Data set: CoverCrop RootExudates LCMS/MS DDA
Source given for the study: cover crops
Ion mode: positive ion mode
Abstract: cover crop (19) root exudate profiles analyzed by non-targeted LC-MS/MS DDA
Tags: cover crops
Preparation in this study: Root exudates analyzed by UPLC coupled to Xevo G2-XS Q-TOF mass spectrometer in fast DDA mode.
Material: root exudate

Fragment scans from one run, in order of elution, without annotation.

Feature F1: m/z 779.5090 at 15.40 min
Peak: 115.077 / 7 | Peak: 117.091 / 5 | Peak: 137.103 / 6 | Peak: 173.156 / 7 | Peak: 219.026 / 12 | Peak: 333.092 / 6 | Peak: 335.210 / 5 | Peak: 381.250 / 7 | Peak: 409.167 / 5 | Peak: 565.937 / 7 | Peak: 613.368 / 6 | Peak: 625.465 / 6 | Peak: 649.085 / 8 | Peak: 665.447 / 6 | Peak: 667.479 / 19 | Peak: 732.543 / 13 | Peak: 743.588 / 6 | Peak: 744.552 / 8 | Peak: 750.852 / 27 | Peak: 751.180 / 6 | Peak: 764.761 / 7 | Peak: 779.512 / 100

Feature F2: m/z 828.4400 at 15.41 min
Peak: 291.096 / 16 | Peak: 391.146 / 29 | Peak: 410.865 / 34 | Peak: 489.330 / 46 | Peak: 493.158 / 19 | Peak: 493.956 / 25 | Peak: 515.021 / 16 | Peak: 545.383 / 25 | Peak: 571.413 / 28 | Peak: 590.429 / 16 | Peak: 614.908 / 16 | Peak: 621.414 / 19 | Peak: 648.451 / 46 | Peak: 653.426 / 26 | Peak: 683.512 / 17 | Peak: 703.035 / 18 | Peak: 730.167 / 60 | Peak: 768.561 / 18 | Peak: 785.555 / 53 | Peak: 786.051 / 21 | Peak: 799.104 / 100 | Peak: 820.089 / 23

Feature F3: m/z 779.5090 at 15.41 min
Peak: 85.105 / 50 | Peak: 114.124 / 34 | Peak: 117.091 / 47 | Peak: 173.153 / 45 | Peak: 221.129 / 32 | Peak: 291.213 / 29 | Peak: 353.248 / 29 | Peak: 379.277 / 42 | Peak: 418.190 / 29 | Peak: 454.794 / 39 | Peak: 484.326 / 45 | Peak: 547.419 / 40 | Peak: 614.565 / 69 | Peak: 710.081 / 35 | Peak: 716.454 / 44 | Peak: 743.317 / 37 | Peak: 750.493 / 32 | Peak: 750.835 / 100 | Peak: 751.184 / 40 | Peak: 751.790 / 97 | Peak: 757.821 / 42 | Peak: 758.484 / 40

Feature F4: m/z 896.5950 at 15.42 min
Peak: 231.155 / 4 | Peak: 316.117 / 4 | Peak: 462.087 / 5 | Peak: 532.032 / 5 | Peak: 552.203 / 4 | Peak: 584.756 / 4 | Peak: 617.078 / 6 | Peak: 631.579 / 5 | Peak: 705.234 / 6 | Peak: 736.980 / 6 | Peak: 813.535 / 5 | Peak: 818.888 / 5 | Peak: 851.073 / 5 | Peak: 872.591 / 5 | Peak: 896.599 / 100

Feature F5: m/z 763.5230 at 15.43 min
Peak: 115.076 / 100 | Peak: 117.094 / 29 | Peak: 157.115 / 26 | Peak: 186.118 / 38 | Peak: 252.162 / 34 | Peak: 282.034 / 26 | Peak: 326.734 / 38 | Peak: 357.075 / 31 | Peak: 407.243 / 29 | Peak: 412.277 / 31 | Peak: 424.739 / 41 | Peak: 550.915 / 31 | Peak: 562.724 / 100 | Peak: 563.379 / 44 | Peak: 572.403 / 41 | Peak: 612.406 / 34 | Peak: 648.123 / 51 | Peak: 663.444 / 99 | Peak: 672.425 / 38 | Peak: 685.447 / 29 | Peak: 697.913 / 37 | Peak: 718.458 / 59

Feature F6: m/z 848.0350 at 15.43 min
Peak: 253.296 / 59 | Peak: 253.746 / 30 | Peak: 313.134 / 45 | Peak: 316.970 / 27 | Peak: 331.710 / 100 | Peak: 438.157 / 32 | Peak: 460.214 / 30 | Peak: 510.196 / 26 | Peak: 537.340 / 45 | Peak: 564.453 / 28 | Peak: 611.197 / 28 | Peak: 650.176 / 31 | Peak: 668.095 / 39 | Peak: 730.572 / 27 | Peak: 744.231 / 28 | Peak: 747.733 / 36 | Peak: 775.571 / 32 | Peak: 784.755 / 39 | Peak: 795.538 / 26 | Peak: 806.980 / 27 | Peak: 827.226 / 32 | Peak: 832.135 / 35

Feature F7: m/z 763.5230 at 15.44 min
Peak: 222.088 / 51 | Peak: 233.168 / 43 | Peak: 236.148 / 43 | Peak: 331.979 / 51 | Peak: 351.222 / 43 | Peak: 379.190 / 49 | Peak: 420.044 / 49 | Peak: 424.271 / 100 | Peak: 467.311 / 84 | Peak: 496.836 / 51 | Peak: 498.297 / 43 | Peak: 504.316 / 45 | Peak: 526.847 / 71 | Peak: 531.065 / 69 | Peak: 547.872 / 65 | Peak: 574.044 / 51 | Peak: 581.246 / 92 | Peak: 607.428 / 47 | Peak: 608.836 / 53 | Peak: 634.431 / 61 | Peak: 692.965 / 47 | Peak: 745.823 / 53

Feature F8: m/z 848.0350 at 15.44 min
Peak: 133.094 / 100 | Peak: 252.199 / 40 | Peak: 439.240 / 55 | Peak: 447.246 / 38 | Peak: 571.506 / 64 | Peak: 593.128 / 49 | Peak: 610.504 / 40 | Peak: 643.762 / 38 | Peak: 648.757 / 40 | Peak: 659.415 / 53 | Peak: 717.854 / 38 | Peak: 763.322 / 45 | Peak: 792.045 / 70 | Peak: 811.724 / 38 | Peak: 825.526 / 43 | Peak: 830.630 / 57 | Peak: 845.055 / 40

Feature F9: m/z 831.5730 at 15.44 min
Peak: 99.081 / 20 | Peak: 163.101 / 19 | Peak: 187.125 / 23 | Peak: 244.158 / 16 | Peak: 387.245 / 20 | Peak: 401.928 / 16 | Peak: 408.019 / 20 | Peak: 447.289 / 51 | Peak: 553.738 / 100 | Peak: 608.421 / 23 | Peak: 616.391 / 16 | Peak: 621.423 / 40 | Peak: 622.425 / 17 | Peak: 648.104 / 24 | Peak: 693.442 / 16 | Peak: 761.381 / 16 | Peak: 794.519 / 20 | Peak: 803.560 / 20 | Peak: 804.593 / 28 | Peak: 809.853 / 18 | Peak: 813.507 / 17 | Peak: 831.563 / 31

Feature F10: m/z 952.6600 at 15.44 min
Peak: 265.108 / 67 | Peak: 343.202 / 60 | Peak: 486.232 / 45 | Peak: 489.875 / 45 | Peak: 547.003 / 82 | Peak: 629.811 / 52 | Peak: 634.510 / 65 | Peak: 683.515 / 60 | Peak: 697.472 / 57 | Peak: 725.972 / 45 | Peak: 782.251 / 57 | Peak: 800.003 / 60 | Peak: 828.217 / 62 | Peak: 853.810 / 55 | Peak: 869.565 / 100 | Peak: 881.063 / 55 | Peak: 925.570 / 70 | Peak: 927.833 / 60 | Peak: 929.950 / 97

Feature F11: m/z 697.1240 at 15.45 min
Peak: 117.093 / 100 | Peak: 261.174 / 77 | Peak: 274.999 / 92 | Peak: 280.903 / 69 | Peak: 347.187 / 100 | Peak: 381.020 / 69 | Peak: 438.150 / 85 | Peak: 487.131 / 100 | Peak: 541.332 / 69 | Peak: 565.479 / 85 | Peak: 611.335 / 69 | Peak: 614.918 / 77 | Peak: 653.451 / 100 | Peak: 680.578 / 73 | Peak: 683.340 / 73

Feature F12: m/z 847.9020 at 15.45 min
Peak: 101.115 / 2 | Peak: 117.095 / 2 | Peak: 133.087 / 2 | Peak: 281.931 / 2 | Peak: 349.260 / 2 | Peak: 402.332 / 2 | Peak: 443.332 / 2 | Peak: 465.119 / 5 | Peak: 619.943 / 2 | Peak: 648.426 / 2 | Peak: 658.931 / 3 | Peak: 713.498 / 12 | Peak: 737.504 / 3 | Peak: 747.340 / 2 | Peak: 764.195 / 3 | Peak: 778.544 / 2 | Peak: 787.568 / 2 | Peak: 809.103 / 2 | Peak: 809.570 / 2 | Peak: 847.905 / 100

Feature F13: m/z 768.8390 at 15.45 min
Peak: 108.078 / 12 | Peak: 175.127 / 20 | Peak: 210.165 / 19 | Peak: 318.891 / 17 | Peak: 405.909 / 12 | Peak: 410.237 / 10 | Peak: 529.434 / 10 | Peak: 588.480 / 20 | Peak: 596.182 / 11 | Peak: 613.554 / 25 | Peak: 621.390 / 11 | Peak: 622.427 / 19 | Peak: 643.409 / 16 | Peak: 648.109 / 15 | Peak: 651.623 / 12 | Peak: 652.975 / 12 | Peak: 658.397 / 11 | Peak: 696.454 / 10 | Peak: 740.062 / 12 | Peak: 745.823 / 14 | Peak: 750.832 / 19 | Peak: 768.835 / 100

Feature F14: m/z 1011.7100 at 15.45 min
Peak: 478.178 / 35 | Peak: 582.416 / 38 | Peak: 659.415 / 60 | Peak: 678.931 / 38 | Peak: 682.451 / 98 | Peak: 776.544 / 46 | Peak: 788.536 / 96 | Peak: 885.962 / 46 | Peak: 955.628 / 71 | Peak: 963.164 / 100 | Peak: 984.643 / 38

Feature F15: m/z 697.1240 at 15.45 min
Peak: 298.968 / 4 | Peak: 309.170 / 4 | Peak: 371.227 / 4 | Peak: 413.326 / 4 | Peak: 438.289 / 3 | Peak: 447.289 / 4 | Peak: 481.402 / 6 | Peak: 486.019 / 5 | Peak: 508.766 / 3 | Peak: 548.340 / 6 | Peak: 583.387 / 3 | Peak: 611.422 / 4 | Peak: 637.651 / 9 | Peak: 668.114 / 3 | Peak: 697.129 / 100

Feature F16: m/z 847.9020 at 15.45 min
Peak: 186.132 / 3 | Peak: 252.205 / 2 | Peak: 292.944 / 5 | Peak: 380.953 / 3 | Peak: 455.074 / 2 | Peak: 489.988 / 3 | Peak: 626.674 / 2 | Peak: 647.494 / 3 | Peak: 648.117 / 3 | Peak: 725.711 / 3 | Peak: 753.097 / 2 | Peak: 799.199 / 3 | Peak: 805.827 / 2 | Peak: 830.651 / 2 | Peak: 847.898 / 100

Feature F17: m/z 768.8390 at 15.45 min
Peak: 169.198 / 5 | Peak: 259.212 / 6 | Peak: 390.242 / 5 | Peak: 403.230 / 6 | Peak: 425.063 / 6 | Peak: 463.248 / 5 | Peak: 509.463 / 5 | Peak: 559.855 / 5 | Peak: 571.100 / 5 | Peak: 622.429 / 9 | Peak: 624.476 / 7 | Peak: 632.280 / 9 | Peak: 683.412 / 5 | Peak: 709.158 / 6 | Peak: 728.961 / 7 | Peak: 730.149 / 7 | Peak: 747.972 / 10 | Peak: 750.150 / 5 | Peak: 768.834 / 100

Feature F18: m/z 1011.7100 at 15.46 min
Peak: 297.273 / 5 | Peak: 298.297 / 19 | Peak: 516.529 / 5 | Peak: 546.383 / 5 | Peak: 671.191 / 11 | Peak: 755.956 / 7 | Peak: 765.772 / 10 | Peak: 813.238 / 7 | Peak: 983.654 / 6 | Peak: 983.684 / 5 | Peak: 993.869 / 5 | Peak: 1007.681 / 9 | Peak: 1011.707 / 100

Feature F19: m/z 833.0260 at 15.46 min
Peak: 173.121 / 40 | Peak: 273.159 / 36 | Peak: 276.920 / 38 | Peak: 354.007 / 47 | Peak: 355.066 / 34 | Peak: 492.349 / 83 | Peak: 560.587 / 81 | Peak: 665.011 / 100 | Peak: 668.125 / 47 | Peak: 734.541 / 38 | Peak: 776.478 / 36 | Peak: 803.588 / 34 | Peak: 818.752 / 40 | Peak: 820.558 / 36 | Peak: 829.715 / 38 | Peak: 830.630 / 38

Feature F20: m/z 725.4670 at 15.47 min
Peak: 97.058 / 5 | Peak: 215.150 / 9 | Peak: 297.243 / 5 | Peak: 349.277 / 6 | Peak: 368.947 / 5 | Peak: 415.039 / 5 | Peak: 429.288 / 5 | Peak: 567.984 / 6 | Peak: 596.700 / 5 | Peak: 640.962 / 6 | Peak: 641.437 / 5 | Peak: 644.411 / 5 | Peak: 679.345 / 5 | Peak: 685.437 / 100 | Peak: 696.811 / 4 | Peak: 697.125 / 7 | Peak: 697.465 / 5 | Peak: 697.801 / 4 | Peak: 707.707 / 5

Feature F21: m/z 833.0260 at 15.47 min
Peak: 178.125 / 38 | Peak: 236.170 / 55 | Peak: 294.209 / 51 | Peak: 389.254 / 33 | Peak: 403.395 / 38 | Peak: 509.463 / 45 | Peak: 551.722 / 35 | Peak: 560.508 / 35 | Peak: 632.624 / 47 | Peak: 776.183 / 36 | Peak: 795.819 / 100 | Peak: 798.837 / 35 | Peak: 805.591 / 44 | Peak: 806.263 / 55 | Peak: 817.540 / 73 | Peak: 827.555 / 33 | Peak: 833.026 / 38

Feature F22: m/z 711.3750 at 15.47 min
Peak: 113.061 / 35 | Peak: 231.098 / 37 | Peak: 295.896 / 50 | Peak: 339.117 / 37 | Peak: 397.911 / 40 | Peak: 430.477 / 50 | Peak: 471.463 / 46 | Peak: 475.385 / 73 | Peak: 477.171 / 35 | Peak: 480.805 / 37 | Peak: 501.603 / 100 | Peak: 517.177 / 60 | Peak: 583.394 / 48 | Peak: 596.060 / 46 | Peak: 605.383 / 54 | Peak: 614.468 / 40 | Peak: 618.502 / 38 | Peak: 630.993 / 46 | Peak: 671.456 / 38 | Peak: 672.701 / 71 | Peak: 679.451 / 38 | Peak: 705.552 / 54

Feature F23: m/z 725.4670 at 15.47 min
Peak: 101.063 / 4 | Peak: 173.126 / 3 | Peak: 186.104 / 4 | Peak: 231.162 / 3 | Peak: 276.232 / 3 | Peak: 295.102 / 4 | Peak: 316.071 / 6 | Peak: 464.324 / 4 | Peak: 476.267 / 3 | Peak: 609.417 / 3 | Peak: 642.974 / 5 | Peak: 644.988 / 5 | Peak: 672.337 / 4 | Peak: 685.427 / 51 | Peak: 685.446 / 100 | Peak: 686.426 / 7 | Peak: 686.459 / 8 | Peak: 689.537 / 4 | Peak: 700.253 / 3 | Peak: 720.550 / 4 | Peak: 725.474 / 45

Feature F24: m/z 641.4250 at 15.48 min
Peak: 101.059 / 48 | Peak: 215.060 / 71 | Peak: 225.038 / 64 | Peak: 353.831 / 48 | Peak: 389.253 / 48 | Peak: 391.274 / 57 | Peak: 408.265 / 52 | Peak: 422.212 / 50 | Peak: 438.294 / 64 | Peak: 448.064 / 83 | Peak: 467.780 / 50 | Peak: 488.823 / 100 | Peak: 516.144 / 60 | Peak: 555.888 / 52 | Peak: 558.988 / 71 | Peak: 578.300 / 48 | Peak: 601.481 / 67

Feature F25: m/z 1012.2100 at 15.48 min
Peak: 117.086 / 3 | Peak: 494.294 / 3 | Peak: 593.389 / 3 | Peak: 639.216 / 7 | Peak: 676.897 / 3 | Peak: 680.057 / 5 | Peak: 700.773 / 6 | Peak: 765.190 / 5 | Peak: 809.211 / 4 | Peak: 959.973 / 5 | Peak: 967.241 / 4 | Peak: 983.659 / 5 | Peak: 994.097 / 3 | Peak: 1012.202 / 100

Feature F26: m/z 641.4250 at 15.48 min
Peak: 101.095 / 14 | Peak: 113.135 / 21 | Peak: 120.100 / 50 | Peak: 215.174 / 22 | Peak: 304.722 / 19 | Peak: 353.911 / 18 | Peak: 380.260 / 20 | Peak: 411.908 / 26 | Peak: 433.416 / 16 | Peak: 492.127 / 15 | Peak: 497.331 / 20 | Peak: 560.986 / 20 | Peak: 563.386 / 17 | Peak: 569.459 / 14 | Peak: 580.293 / 20 | Peak: 582.883 / 16 | Peak: 587.332 / 15 | Peak: 607.891 / 32 | Peak: 612.919 / 23 | Peak: 617.962 / 24 | Peak: 641.416 / 100

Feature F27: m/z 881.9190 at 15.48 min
Peak: 191.945 / 12 | Peak: 215.149 / 16 | Peak: 311.329 / 16 | Peak: 551.503 / 13 | Peak: 554.371 / 39 | Peak: 563.260 / 14 | Peak: 576.972 / 13 | Peak: 604.533 / 13 | Peak: 605.394 / 11 | Peak: 612.394 / 14 | Peak: 620.475 / 11 | Peak: 631.396 / 13 | Peak: 633.060 / 13 | Peak: 648.109 / 14 | Peak: 739.922 / 17 | Peak: 750.505 / 27 | Peak: 767.156 / 22 | Peak: 821.203 / 16 | Peak: 835.932 / 16 | Peak: 838.497 / 13 | Peak: 862.590 / 16 | Peak: 881.917 / 100

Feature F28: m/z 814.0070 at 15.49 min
Peak: 111.082 / 30 | Peak: 233.177 / 35 | Peak: 330.087 / 43 | Peak: 380.249 / 43 | Peak: 409.244 / 47 | Peak: 415.316 / 33 | Peak: 467.365 / 33 | Peak: 510.911 / 45 | Peak: 594.899 / 42 | Peak: 601.911 / 33 | Peak: 630.905 / 37 | Peak: 694.484 / 52 | Peak: 702.539 / 40 | Peak: 732.463 / 42 | Peak: 733.913 / 33 | Peak: 769.481 / 32 | Peak: 786.513 / 47 | Peak: 789.864 / 35 | Peak: 791.891 / 38 | Peak: 798.519 / 33 | Peak: 809.488 / 57 | Peak: 814.009 / 100

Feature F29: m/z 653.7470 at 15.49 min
Peak: 173.119 / 63 | Peak: 175.141 / 93 | Peak: 221.087 / 73 | Peak: 243.152 / 70 | Peak: 273.186 / 67 | Peak: 342.221 / 100 | Peak: 360.992 / 63 | Peak: 361.271 / 73 | Peak: 383.883 / 80 | Peak: 397.156 / 67 | Peak: 442.982 / 93 | Peak: 478.324 / 60 | Peak: 527.427 / 93 | Peak: 534.768 / 87 | Peak: 575.533 / 60 | Peak: 613.442 / 67 | Peak: 614.455 / 90 | Peak: 620.414 / 60

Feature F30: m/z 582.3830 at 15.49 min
Peak: 117.091 / 41 | Peak: 149.138 / 38 | Peak: 157.109 / 38 | Peak: 157.121 / 38 | Peak: 208.021 / 53 | Peak: 242.931 / 40 | Peak: 256.953 / 34 | Peak: 257.244 / 43 | Peak: 265.112 / 55 | Peak: 271.027 / 34 | Peak: 326.308 / 47 | Peak: 377.219 / 38 | Peak: 400.256 / 41 | Peak: 415.199 / 79 | Peak: 537.546 / 100 | Peak: 542.358 / 58 | Peak: 555.330 / 45 | Peak: 561.057 / 34 | Peak: 564.531 / 62 | Peak: 565.900 / 45

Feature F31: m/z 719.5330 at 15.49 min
Peak: 101.099 / 38 | Peak: 261.053 / 25 | Peak: 283.260 / 61 | Peak: 299.257 / 24 | Peak: 375.287 / 49 | Peak: 462.388 / 29 | Peak: 463.302 / 23 | Peak: 469.804 / 23 | Peak: 567.372 / 25 | Peak: 574.484 / 30 | Peak: 593.375 / 30 | Peak: 626.411 / 23 | Peak: 668.108 / 26 | Peak: 673.437 / 23 | Peak: 674.522 / 24 | Peak: 678.964 / 30 | Peak: 697.134 / 100 | Peak: 703.964 / 31

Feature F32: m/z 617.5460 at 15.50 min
Peak: 197.956 / 47 | Peak: 231.062 / 50 | Peak: 261.063 / 100 | Peak: 269.141 / 65 | Peak: 283.260 / 53 | Peak: 325.250 / 58 | Peak: 344.884 / 53 | Peak: 418.271 / 45 | Peak: 439.772 / 70 | Peak: 466.303 / 85 | Peak: 487.316 / 45 | Peak: 517.244 / 70 | Peak: 517.372 / 83 | Peak: 572.442 / 45 | Peak: 588.931 / 45

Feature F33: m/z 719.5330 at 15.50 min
Peak: 99.115 / 48 | Peak: 170.054 / 42 | Peak: 249.195 / 40 | Peak: 463.298 / 42 | Peak: 481.127 / 42 | Peak: 505.019 / 42 | Peak: 505.339 / 80 | Peak: 507.092 / 40 | Peak: 521.423 / 40 | Peak: 551.110 / 100 | Peak: 551.676 / 48 | Peak: 602.635 / 36 | Peak: 630.929 / 48 | Peak: 679.415 / 40

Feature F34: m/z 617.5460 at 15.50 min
Peak: 133.029 / 45 | Peak: 231.061 / 40 | Peak: 247.070 / 45 | Peak: 305.091 / 38 | Peak: 328.918 / 62 | Peak: 371.751 / 87 | Peak: 388.105 / 38 | Peak: 448.078 / 96 | Peak: 451.301 / 45 | Peak: 511.835 / 62 | Peak: 541.262 / 40 | Peak: 543.976 / 51 | Peak: 547.447 / 100 | Peak: 592.807 / 51 | Peak: 594.043 / 45

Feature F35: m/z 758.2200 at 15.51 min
Peak: 117.093 / 45 | Peak: 151.086 / 57 | Peak: 215.178 / 64 | Peak: 233.175 / 40 | Peak: 281.052 / 64 | Peak: 281.061 / 100 | Peak: 295.105 / 72 | Peak: 409.266 / 42 | Peak: 420.216 / 42 | Peak: 422.962 / 81 | Peak: 429.275 / 45 | Peak: 438.287 / 74 | Peak: 469.190 / 89 | Peak: 489.081 / 96 | Peak: 504.111 / 93 | Peak: 577.390 / 60 | Peak: 618.742 / 68 | Peak: 635.905 / 59 | Peak: 657.129 / 49 | Peak: 691.362 / 76 | Peak: 731.145 / 64 | Peak: 758.214 / 87

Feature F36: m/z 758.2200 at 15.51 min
Peak: 89.071 / 42 | Peak: 117.091 / 21 | Peak: 163.003 / 30 | Peak: 221.095 / 46 | Peak: 222.100 / 26 | Peak: 250.154 / 39 | Peak: 281.054 / 100 | Peak: 282.050 / 24 | Peak: 282.059 / 46 | Peak: 304.186 / 23 | Peak: 313.198 / 42 | Peak: 341.025 / 74 | Peak: 429.098 / 96 | Peak: 453.139 / 39 | Peak: 504.105 / 28 | Peak: 622.409 / 28 | Peak: 667.125 / 36 | Peak: 713.405 / 23 | Peak: 713.470 / 30 | Peak: 721.444 / 25 | Peak: 731.171 / 66 | Peak: 758.217 / 33

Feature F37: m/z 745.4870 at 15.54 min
Peak: 83.057 / 61 | Peak: 89.058 / 81 | Peak: 145.126 / 84 | Peak: 231.163 / 81 | Peak: 271.154 / 71 | Peak: 302.199 / 61 | Peak: 309.231 / 87 | Peak: 365.238 / 87 | Peak: 417.080 / 77 | Peak: 542.878 / 77 | Peak: 545.274 / 58 | Peak: 563.386 / 81 | Peak: 584.361 / 61 | Peak: 637.509 / 71 | Peak: 687.420 / 58 | Peak: 698.493 / 77 | Peak: 713.483 / 65 | Peak: 731.177 / 100 | Peak: 731.215 / 94

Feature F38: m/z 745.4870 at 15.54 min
Peak: 81.031 / 12 | Peak: 83.062 / 8 | Peak: 107.049 / 8 | Peak: 115.080 / 8 | Peak: 117.089 / 9 | Peak: 117.099 / 18 | Peak: 121.070 / 12 | Peak: 179.097 / 12 | Peak: 186.118 / 13 | Peak: 254.146 / 9 | Peak: 445.275 / 8 | Peak: 568.043 / 11 | Peak: 655.595 / 8 | Peak: 664.929 / 11 | Peak: 664.970 / 8 | Peak: 685.639 / 19 | Peak: 695.409 / 13 | Peak: 704.611 / 10 | Peak: 718.481 / 11 | Peak: 733.798 / 30 | Peak: 737.500 / 8 | Peak: 745.489 / 100

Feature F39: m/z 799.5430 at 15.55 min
Peak: 328.124 / 32 | Peak: 402.949 / 21 | Peak: 415.295 / 31 | Peak: 438.296 / 100 | Peak: 447.288 / 20 | Peak: 583.185 / 21 | Peak: 613.409 / 27 | Peak: 614.784 / 71 | Peak: 665.465 / 19 | Peak: 670.989 / 21 | Peak: 700.176 / 21 | Peak: 758.962 / 21 | Peak: 771.205 / 22 | Peak: 771.878 / 20 | Peak: 784.527 / 21 | Peak: 796.661 / 25

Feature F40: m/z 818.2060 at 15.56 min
Peak: 131.075 / 58 | Peak: 233.172 / 30 | Peak: 281.048 / 32 | Peak: 283.145 / 27 | Peak: 330.226 / 49 | Peak: 373.239 / 30 | Peak: 412.974 / 30 | Peak: 431.265 / 35 | Peak: 451.880 / 27 | Peak: 487.330 / 45 | Peak: 558.063 / 28 | Peak: 595.262 / 100 | Peak: 596.628 / 36 | Peak: 596.909 / 27 | Peak: 633.476 / 38 | Peak: 642.056 / 36 | Peak: 661.487 / 34 | Peak: 685.271 / 31 | Peak: 736.927 / 38 | Peak: 748.073 / 35 | Peak: 772.920 / 30 | Peak: 776.124 / 55

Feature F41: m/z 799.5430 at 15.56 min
Peak: 65.885 / 4 | Peak: 126.972 / 6 | Peak: 280.152 / 4 | Peak: 305.171 / 6 | Peak: 313.691 / 4 | Peak: 410.263 / 4 | Peak: 517.521 / 6 | Peak: 554.354 / 4 | Peak: 557.572 / 8 | Peak: 668.135 / 4 | Peak: 738.522 / 4 | Peak: 758.917 / 4 | Peak: 761.597 / 7 | Peak: 764.643 / 3 | Peak: 782.536 / 4 | Peak: 799.533 / 100

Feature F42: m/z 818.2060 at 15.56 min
Peak: 155.047 / 7 | Peak: 191.130 / 4 | Peak: 355.061 / 5 | Peak: 436.272 / 4 | Peak: 507.362 / 4 | Peak: 608.424 / 6 | Peak: 613.862 / 5 | Peak: 638.378 / 4 | Peak: 650.915 / 4 | Peak: 651.455 / 6 | Peak: 661.498 / 5 | Peak: 666.475 / 4 | Peak: 668.783 / 5 | Peak: 745.596 / 6 | Peak: 751.145 / 4 | Peak: 773.605 / 4 | Peak: 783.607 / 4 | Peak: 787.828 / 7 | Peak: 798.533 / 4 | Peak: 800.807 / 6 | Peak: 818.217 / 100

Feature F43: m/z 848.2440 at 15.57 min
Peak: 186.085 / 11 | Peak: 187.055 / 7 | Peak: 238.183 / 6 | Peak: 371.362 / 5 | Peak: 422.341 / 5 | Peak: 597.803 / 6 | Peak: 608.389 / 6 | Peak: 618.026 / 6 | Peak: 682.209 / 5 | Peak: 686.425 / 6 | Peak: 686.446 / 6 | Peak: 785.649 / 5 | Peak: 808.972 / 9 | Peak: 838.860 / 6 | Peak: 848.245 / 100

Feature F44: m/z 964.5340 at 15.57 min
Peak: 216.926 / 7 | Peak: 217.066 / 6 | Peak: 301.071 / 45 | Peak: 301.083 / 32 | Peak: 302.077 / 23 | Peak: 356.234 / 9 | Peak: 405.232 / 6 | Peak: 439.990 / 6 | Peak: 467.997 / 6 | Peak: 487.462 / 6 | Peak: 493.830 / 13 | Peak: 591.938 / 5 | Peak: 682.137 / 6 | Peak: 685.413 / 14 | Peak: 685.444 / 25 | Peak: 686.443 / 100 | Peak: 687.446 / 11 | Peak: 741.470 / 8 | Peak: 799.177 / 8 | Peak: 847.122 / 7 | Peak: 863.157 / 15 | Peak: 945.293 / 9

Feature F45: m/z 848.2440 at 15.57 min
Peak: 111.058 / 62 | Peak: 185.115 / 54 | Peak: 186.109 / 87 | Peak: 562.114 / 46 | Peak: 592.459 / 46 | Peak: 659.422 / 85 | Peak: 661.914 / 100 | Peak: 670.940 / 97 | Peak: 675.010 / 46 | Peak: 710.573 / 59 | Peak: 738.518 / 51 | Peak: 750.525 / 79 | Peak: 766.387 / 46 | Peak: 802.983 / 49

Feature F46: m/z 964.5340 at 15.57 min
Peak: 216.172 / 5 | Peak: 301.072 / 22 | Peak: 302.077 / 16 | Peak: 302.132 / 6 | Peak: 302.168 / 12 | Peak: 312.931 / 5 | Peak: 667.765 / 4 | Peak: 685.414 / 10 | Peak: 685.442 / 36 | Peak: 686.441 / 100 | Peak: 686.462 / 42 | Peak: 687.441 / 43 | Peak: 692.856 / 5 | Peak: 731.482 / 5 | Peak: 751.859 / 10 | Peak: 769.850 / 5 | Peak: 770.913 / 4 | Peak: 882.983 / 6 | Peak: 895.653 / 4 | Peak: 899.604 / 6 | Peak: 935.974 / 5 | Peak: 964.531 / 21

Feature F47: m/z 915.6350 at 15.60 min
Peak: 129.018 / 12 | Peak: 253.144 / 8 | Peak: 310.916 / 7 | Peak: 311.921 / 7 | Peak: 396.081 / 6 | Peak: 416.103 / 12 | Peak: 519.936 / 7 | Peak: 587.172 / 6 | Peak: 685.436 / 12 | Peak: 703.218 / 16 | Peak: 870.026 / 7 | Peak: 915.632 / 100

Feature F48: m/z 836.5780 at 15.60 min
Peak: 117.089 / 11 | Peak: 159.139 / 11 | Peak: 173.079 / 10 | Peak: 174.108 / 12 | Peak: 251.133 / 9 | Peak: 309.227 / 9 | Peak: 311.021 / 14 | Peak: 398.261 / 20 | Peak: 535.180 / 9 | Peak: 605.390 / 9 | Peak: 675.063 / 54 | Peak: 684.087 / 13 | Peak: 685.453 / 36 | Peak: 755.961 / 11 | Peak: 769.530 / 12 | Peak: 814.579 / 12 | Peak: 836.577 / 100

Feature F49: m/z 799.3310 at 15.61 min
Peak: 310.004 / 37 | Peak: 365.070 / 78 | Peak: 383.143 / 40 | Peak: 483.358 / 78 | Peak: 539.350 / 100 | Peak: 590.211 / 32 | Peak: 607.468 / 35 | Peak: 631.407 / 35 | Peak: 646.038 / 30 | Peak: 713.230 / 50 | Peak: 716.961 / 38 | Peak: 737.434 / 35 | Peak: 799.334 / 32

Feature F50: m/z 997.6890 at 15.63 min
Peak: 79.052 / 5 | Peak: 156.042 / 8 | Peak: 334.077 / 5 | Peak: 369.130 / 10 | Peak: 371.126 / 11 | Peak: 372.304 / 13 | Peak: 427.423 / 20 | Peak: 667.773 / 7 | Peak: 685.425 / 17 | Peak: 784.734 / 9 | Peak: 838.221 / 5 | Peak: 894.674 / 5 | Peak: 913.489 / 7 | Peak: 918.980 / 5 | Peak: 927.097 / 6 | Peak: 930.921 / 6 | Peak: 974.973 / 6 | Peak: 975.312 / 6 | Peak: 975.964 / 6 | Peak: 982.312 / 6 | Peak: 994.644 / 17 | Peak: 997.677 / 100

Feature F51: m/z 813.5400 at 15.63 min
Peak: 117.089 / 27 | Peak: 149.104 / 27 | Peak: 168.108 / 19 | Peak: 215.152 / 31 | Peak: 247.178 / 34 | Peak: 403.319 / 27 | Peak: 416.330 / 27 | Peak: 448.352 / 20 | Peak: 549.481 / 22 | Peak: 556.909 / 34 | Peak: 662.466 / 49 | Peak: 693.465 / 36 | Peak: 694.184 / 25 | Peak: 721.954 / 24 | Peak: 743.254 / 100 | Peak: 755.493 / 46 | Peak: 756.536 / 20 | Peak: 777.686 / 20 | Peak: 807.592 / 58 | Peak: 809.551 / 66 | Peak: 809.861 / 20 | Peak: 813.528 / 42

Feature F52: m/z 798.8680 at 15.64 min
Peak: 117.095 / 53 | Peak: 137.103 / 32 | Peak: 206.141 / 100 | Peak: 241.858 / 41 | Peak: 255.168 / 41 | Peak: 342.212 / 51 | Peak: 375.016 / 39 | Peak: 445.004 / 64 | Peak: 451.169 / 49 | Peak: 454.941 / 46 | Peak: 464.022 / 49 | Peak: 526.419 / 46 | Peak: 590.473 / 34 | Peak: 613.906 / 32 | Peak: 621.419 / 42 | Peak: 639.440 / 41 | Peak: 662.932 / 39 | Peak: 667.791 / 36 | Peak: 689.453 / 36 | Peak: 714.353 / 56 | Peak: 739.827 / 46 | Peak: 785.001 / 34

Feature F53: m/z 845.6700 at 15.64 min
Peak: 183.128 / 6 | Peak: 183.168 / 4 | Peak: 321.193 / 4 | Peak: 391.222 / 6 | Peak: 453.782 / 4 | Peak: 467.305 / 6 | Peak: 486.894 / 5 | Peak: 489.339 / 8 | Peak: 546.396 / 5 | Peak: 570.380 / 10 | Peak: 613.397 / 6 | Peak: 630.951 / 4 | Peak: 631.959 / 5 | Peak: 672.451 / 4 | Peak: 713.233 / 7 | Peak: 721.209 / 4 | Peak: 762.503 / 5 | Peak: 778.332 / 4 | Peak: 804.615 / 5 | Peak: 830.546 / 4 | Peak: 835.081 / 10 | Peak: 845.674 / 100

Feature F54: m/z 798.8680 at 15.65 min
Peak: 136.047 / 42 | Peak: 136.062 / 72 | Peak: 138.097 / 96 | Peak: 138.105 / 36 | Peak: 138.124 / 40 | Peak: 253.143 / 40 | Peak: 323.145 / 74 | Peak: 366.219 / 38 | Peak: 427.302 / 100 | Peak: 447.313 / 40 | Peak: 476.298 / 40 | Peak: 489.323 / 48 | Peak: 539.766 / 58 | Peak: 548.550 / 38 | Peak: 561.983 / 52 | Peak: 627.575 / 44 | Peak: 630.030 / 40 | Peak: 660.956 / 38 | Peak: 667.441 / 40 | Peak: 671.949 / 56 | Peak: 686.975 / 52 | Peak: 757.469 / 62

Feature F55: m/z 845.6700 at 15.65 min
Peak: 173.117 / 5 | Peak: 177.125 / 7 | Peak: 181.101 / 3 | Peak: 182.094 / 3 | Peak: 183.149 / 5 | Peak: 231.153 / 4 | Peak: 238.821 / 3 | Peak: 273.206 / 3 | Peak: 465.019 / 4 | Peak: 491.059 / 3 | Peak: 532.404 / 3 | Peak: 542.364 / 3 | Peak: 630.486 / 4 | Peak: 643.430 / 4 | Peak: 656.999 / 3 | Peak: 663.018 / 3 | Peak: 724.474 / 3 | Peak: 741.141 / 3 | Peak: 766.891 / 3 | Peak: 823.878 / 3 | Peak: 831.057 / 3 | Peak: 845.668 / 100

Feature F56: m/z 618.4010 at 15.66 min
Peak: 241.215 / 51 | Peak: 245.114 / 63 | Peak: 252.119 / 60 | Peak: 331.207 / 63 | Peak: 359.058 / 100 | Peak: 363.994 / 97 | Peak: 373.749 / 86 | Peak: 374.210 / 77 | Peak: 409.765 / 69 | Peak: 501.303 / 100 | Peak: 513.260 / 54 | Peak: 536.970 / 71 | Peak: 537.979 / 51 | Peak: 553.861 / 60 | Peak: 569.389 / 60 | Peak: 613.124 / 69

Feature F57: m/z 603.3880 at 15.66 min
Peak: 332.884 / 18 | Peak: 383.077 / 37 | Peak: 427.025 / 24 | Peak: 442.961 / 16 | Peak: 574.781 / 43 | Peak: 603.394 / 100

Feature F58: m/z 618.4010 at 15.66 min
Peak: 261.066 / 18 | Peak: 314.149 / 10 | Peak: 381.003 / 14 | Peak: 387.226 / 11 | Peak: 419.252 / 10 | Peak: 437.269 / 25 | Peak: 503.301 / 13 | Peak: 519.255 / 10 | Peak: 527.375 / 42 | Peak: 544.322 / 18 | Peak: 549.049 / 14 | Peak: 561.376 / 10 | Peak: 563.398 / 14 | Peak: 574.533 / 11 | Peak: 583.550 / 10 | Peak: 591.079 / 26 | Peak: 593.458 / 10 | Peak: 599.064 / 10 | Peak: 601.408 / 10 | Peak: 601.644 / 17 | Peak: 607.402 / 10 | Peak: 618.405 / 100

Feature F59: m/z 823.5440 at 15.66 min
Peak: 117.092 / 11 | Peak: 141.104 / 13 | Peak: 162.094 / 9 | Peak: 183.142 / 10 | Peak: 341.256 / 23 | Peak: 383.267 / 12 | Peak: 385.821 / 22 | Peak: 442.915 / 10 | Peak: 456.148 / 11 | Peak: 478.020 / 10 | Peak: 491.328 / 13 | Peak: 531.392 / 11 | Peak: 667.441 / 10 | Peak: 668.439 / 10 | Peak: 679.870 / 19 | Peak: 696.425 / 11 | Peak: 716.760 / 10 | Peak: 750.840 / 10 | Peak: 775.669 / 9 | Peak: 806.997 / 15 | Peak: 813.540 / 11 | Peak: 823.534 / 100

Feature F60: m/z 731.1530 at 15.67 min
Peak: 168.065 / 3 | Peak: 252.896 / 4 | Peak: 273.116 / 4 | Peak: 337.180 / 3 | Peak: 390.198 / 6 | Peak: 411.074 / 3 | Peak: 449.265 / 3 | Peak: 467.920 / 3 | Peak: 481.321 / 9 | Peak: 591.881 / 3 | Peak: 663.568 / 3 | Peak: 686.490 / 4 | Peak: 686.824 / 7 | Peak: 704.502 / 4 | Peak: 712.998 / 3 | Peak: 714.476 / 3 | Peak: 714.965 / 3 | Peak: 726.311 / 6 | Peak: 731.150 / 100
